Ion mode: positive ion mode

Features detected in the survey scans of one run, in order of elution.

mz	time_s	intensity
183.970	710	6.1e0
110.978	710	4.4e0
101.071	711	1.9e1
108.962	711	1.0e1
185.924	712	1.8e1
184.921	712	1.2e1
599.422	712	5.1e0
263.906	713	5.1e0
103.966	714	1.2e1
118.967	714	7.6e0
165.989	714	3.0e0
144.964	716	7.1e0
100.707	716	3.0e0
185.984	717	5.1e0
529.408	718	9.1e0
335.278	719	1.9e1
241.891	719	1.1e1
174.967	719	6.1e0
454.378	720	1.3e1
284.903	720	8.1e0
102.506	721	1.2e1
111.971	721	6.1e0
498.385	721	6.1e0
149.937	722	1.4e1
161.970	722	8.9e0
291.257	722	8.1e0
172.990	722	7.1e0
283.276	723	5.1e0
114.956	724	9.1e0
441.357	725	8.1e0
103.962	725	8.1e0
100.440	726	7.1e0
102.956	726	6.1e0
109.514	726	6.1e0
149.024	727	7.1e0
158.961	728	1.9e1
241.882	728	1.4e1
108.908	728	5.1e0
199.182	728	4.1e0
391.286	730	1.5e1
223.987	730	8.1e0
102.131	730	6.1e0
127.970	732	5.1e0
187.987	732	4.1e0
178.993	734	8.1e0
135.972	735	1.9e1
391.292	735	1.3e1
128.032	735	9.1e0
144.988	735	8.8e0
125.963	736	1.2e1
102.092	737	7.1e0
179.077	738	7.3e0
146.959	739	7.1e0
110.983	739	4.8e0
181.924	740	1.2e1
119.960	741	1.7e1
140.954	741	1.3e1
297.081	741	1.2e1
161.970	741	6.8e0
128.951	741	5.1e0
109.512	742	1.0e1
113.016	742	9.7e0
291.896	743	1.4e1
335.284	743	6.1e0
313.908	745	1.0e1
137.968	746	1.5e1
171.153	748	8.1e0
223.066	749	1.7e1
108.516	749	1.5e1
391.278	749	1.3e1
245.887	750	1.6e1
391.814	750	4.1e0
153.124	751	5.1e0
108.964	752	8.1e0
156.991	753	1.2e1
109.968	754	9.1e0
155.969	754	5.1e0
135.931	754	5.1e0
100.224	754	4.1e0
174.960	755	3.6e0
185.924	756	1.5e1
187.928	757	1.4e1
286.906	757	6.1e0
140.953	758	1.7e1
291.886	759	1.6e1
102.507	759	1.3e1
106.911	759	7.1e0
272.880	759	7.1e0
100.932	759	4.6e0
142.993	760	1.8e1
118.964	760	9.1e0
153.958	760	9.1e0
468.400	760	8.3e0
484.391	760	6.9e0
124.958	760	6.1e0
172.984	760	6.1e0
252.857	761	1.1e1
254.861	761	6.1e0
106.520	761	3.0e0
103.965	762	8.9e0
111.521	763	1.8e1
112.520	763	1.2e1
185.989	763	7.7e0
113.018	763	7.1e0
410.346	763	5.1e0
159.970	763	4.1e0
223.984	765	1.3e1
100.319	765	5.1e0
245.884	766	1.6e1
149.932	766	1.1e1
103.960	766	8.1e0
468.391	766	4.1e0
250.870	767	1.5e1
109.511	767	4.4e0
102.093	768	5.1e0
100.435	768	4.4e0
297.080	769	9.1e0
484.393	769	8.1e0
179.073	770	6.1e0
137.966	771	1.8e1
128.030	771	9.1e0
124.966	771	6.1e0
154.971	772	1.0e1
187.928	773	1.5e1
119.961	773	1.2e1
111.517	774	1.5e1
156.999	774	5.1e0
174.968	775	6.1e0
114.959	776	1.4e1
678.476	776	8.1e0
110.975	776	6.1e0
291.890	777	1.5e1
125.967	777	8.1e0
201.971	777	5.6e0
223.988	778	1.4e1
140.952	778	1.1e1
100.959	779	2.0e1
250.865	779	1.7e1
189.929	779	9.1e0
100.457	779	5.1e0
119.959	782	1.4e1
241.885	782	1.3e1
185.924	782	1.0e1
116.972	782	7.1e0
391.285	783	1.4e1
102.509	784	1.5e1
158.964	784	1.3e1
590.430	784	1.1e1
109.973	784	6.1e0
614.479	784	6.1e0
119.965	785	7.1e0
170.101	786	5.1e0
100.440	786	5.0e0
101.787	787	4.1e0
293.893	789	1.1e1
109.514	789	7.1e0
189.923	790	7.1e0
484.371	790	4.1e0
163.967	790	4.1e0
153.958	791	1.0e1
746.577	792	1.5e1
100.478	792	7.8e0
102.090	792	6.8e0
702.545	793	1.3e1
128.034	793	8.1e0
281.249	793	6.1e0
135.973	794	1.1e1
102.509	795	1.7e1
102.009	795	7.1e0
528.405	795	6.1e0
111.520	796	1.6e1
252.862	796	1.5e1
112.517	796	1.2e1
746.562	797	1.5e1
102.505	797	1.1e1
116.971	797	1.0e1
106.907	797	5.1e0
114.956	798	7.1e0
353.273	799	1.3e1
105.956	800	3.0e0
291.894	802	1.7e1
149.025	802	8.1e0
570.459	803	1.2e1
153.132	803	5.7e0
147.933	804	1.2e1
108.518	804	1.1e1
100.307	804	7.9e0
267.899	804	4.1e0
377.337	804	4.1e0
247.881	805	4.1e0
135.969	806	1.6e1
119.958	806	8.1e0
391.802	806	4.7e0
185.929	807	9.1e0
171.153	807	8.1e0
128.954	807	3.0e0
246.883	808	8.1e0
484.389	808	6.1e0
391.289	809	1.4e1
114.959	809	1.0e1
156.992	809	9.1e0
153.960	809	4.7e0
790.584	810	1.9e1
440.367	810	7.1e0
410.349	810	6.1e0
103.962	811	1.0e1
282.274	812	1.7e1
716.566	814	1.2e1
137.964	814	1.1e1
183.970	814	7.1e0
128.035	814	6.1e0
282.280	815	1.4e1
149.026	815	9.2e0
648.480	816	1.0e1
250.864	817	1.6e1
137.969	817	1.3e1
109.515	817	9.1e0
659.524	818	1.4e1
804.595	818	9.1e0
125.973	818	7.1e0
102.509	819	1.3e1
574.390	819	5.8e0
106.906	819	5.0e0
560.427	820	1.1e1
672.535	820	8.1e0
119.961	820	6.1e0
616.498	820	6.0e0
201.983	820	5.1e0
775.597	822	4.1e0
142.992	823	1.8e1
313.906	823	1.2e1
100.207	823	3.0e0
153.966	824	7.3e0
642.495	824	5.1e0
146.963	825	8.1e0
482.412	826	1.7e1
112.519	826	1.5e1
760.579	826	1.3e1
113.016	826	1.3e1
100.975	826	6.1e0
707.503	827	1.4e1
128.036	827	1.0e1
153.959	827	6.1e0
671.256	827	5.1e0
149.939	828	1.0e1
265.902	828	4.1e0
147.941	829	1.8e1
119.958	829	1.0e1
394.358	829	7.1e0
106.907	829	4.1e0
100.959	830	1.5e1
146.963	830	8.1e0
201.978	830	5.1e0
135.969	831	1.1e1
571.455	833	1.9e1
438.385	834	9.1e0
103.960	835	8.1e0
756.571	836	9.1e0
391.287	837	1.9e1
553.435	837	1.2e1
656.276	837	1.0e1
244.888	837	8.1e0
124.967	837	6.1e0
371.317	838	5.1e0
186.984	839	1.6e1
313.907	839	1.1e1
510.427	840	1.2e1
639.274	840	8.1e0
497.432	840	7.1e0
158.961	841	1.2e1
449.110	841	7.1e0
149.937	842	1.0e1
730.560	842	8.1e0
293.883	842	7.1e0
154.965	842	6.1e0
380.332	842	6.1e0
172.984	842	5.1e0
685.510	843	1.3e1
128.032	843	1.0e1
465.378	843	1.0e1
181.924	843	7.1e0
100.961	844	1.4e1
704.551	845	1.2e1
284.917	845	1.0e1
394.348	846	1.2e1
352.321	846	1.1e1
250.869	848	1.4e1
661.230	848	1.3e1
716.564	848	1.2e1
597.463	848	6.1e0
179.069	848	6.1e0
187.928	849	1.0e1
756.570	851	8.1e0
158.961	851	8.1e0
102.127	851	6.1e0
391.287	852	1.5e1
584.470	853	1.2e1
284.910	853	1.0e1
657.307	853	4.1e0
172.989	854	8.1e0
171.155	854	6.1e0
509.401	855	9.2e0
804.598	855	7.1e0
496.422	857	1.4e1
716.555	857	9.6e0
497.435	857	6.1e0
790.608	858	1.3e1
144.977	859	1.0e1
153.128	859	9.1e0
100.957	859	8.4e0
124.962	859	8.1e0
452.397	860	1.8e1
394.345	860	1.0e1
184.928	860	9.1e0
438.381	861	1.4e1
250.868	861	1.1e1
422.374	861	9.1e0
282.281	861	8.1e0
281.043	861	7.1e0
223.992	862	1.8e1
297.090	863	1.2e1
153.128	863	9.1e0
109.515	863	7.1e0
703.548	864	1.4e1
147.935	864	1.2e1
790.594	864	8.1e0
267.271	864	7.1e0
659.517	865	1.7e1
179.070	865	7.1e0
142.995	866	1.3e1
114.962	866	9.1e0
172.988	867	8.1e0
102.009	867	6.1e0
328.273	867	6.1e0
102.508	868	1.2e1
440.363	868	7.1e0
927.228	868	7.1e0
186.979	869	1.7e1
804.564	869	6.1e0
335.289	870	4.1e0
313.907	871	6.1e0
338.346	873	1.7e1
756.555	873	1.5e1
135.971	873	8.1e0
714.479	873	7.5e0
527.426	874	1.0e1
170.093	874	6.1e0
185.929	874	5.4e0
782.566	875	8.1e0
112.519	875	8.1e0
790.570	875	6.1e0
744.558	875	3.4e0
328.293	876	6.1e0
119.955	876	4.1e0
149.934	877	1.4e1
424.376	877	9.1e0
103.961	878	6.1e0
291.888	878	4.1e0
156.980	878	3.0e0
187.927	879	1.1e1
527.449	879	1.0e1
183.959	879	9.1e0
108.910	879	4.1e0
438.378	880	1.3e1
283.264	880	8.2e0
112.963	880	3.0e0
201.975	881	6.1e0
185.922	883	6.1e0
113.964	884	1.5e1
135.970	884	8.1e0
111.521	885	9.3e0
757.574	885	6.1e0
391.283	886	1.8e1
102.091	886	1.3e1
380.339	886	9.1e0
128.031	887	1.1e1
281.055	888	8.1e0
170.098	888	5.1e0
335.274	889	6.1e0
108.905	889	5.1e0
338.338	890	1.2e1
438.371	890	9.1e0
284.302	890	5.1e0
703.302	891	7.1e0
139.991	892	1.9e1
133.931	892	6.1e0
468.408	892	4.1e0
392.285	894	9.6e0
747.570	894	9.1e0
336.310	895	1.1e1
427.379	895	1.1e1
482.409	897	1.9e1
137.962	897	9.0e0
111.518	898	1.5e1
484.391	898	1.1e1
322.297	898	7.1e0
650.439	898	6.1e0
183.964	899	8.1e0
674.431	899	6.1e0
528.422	900	1.5e1
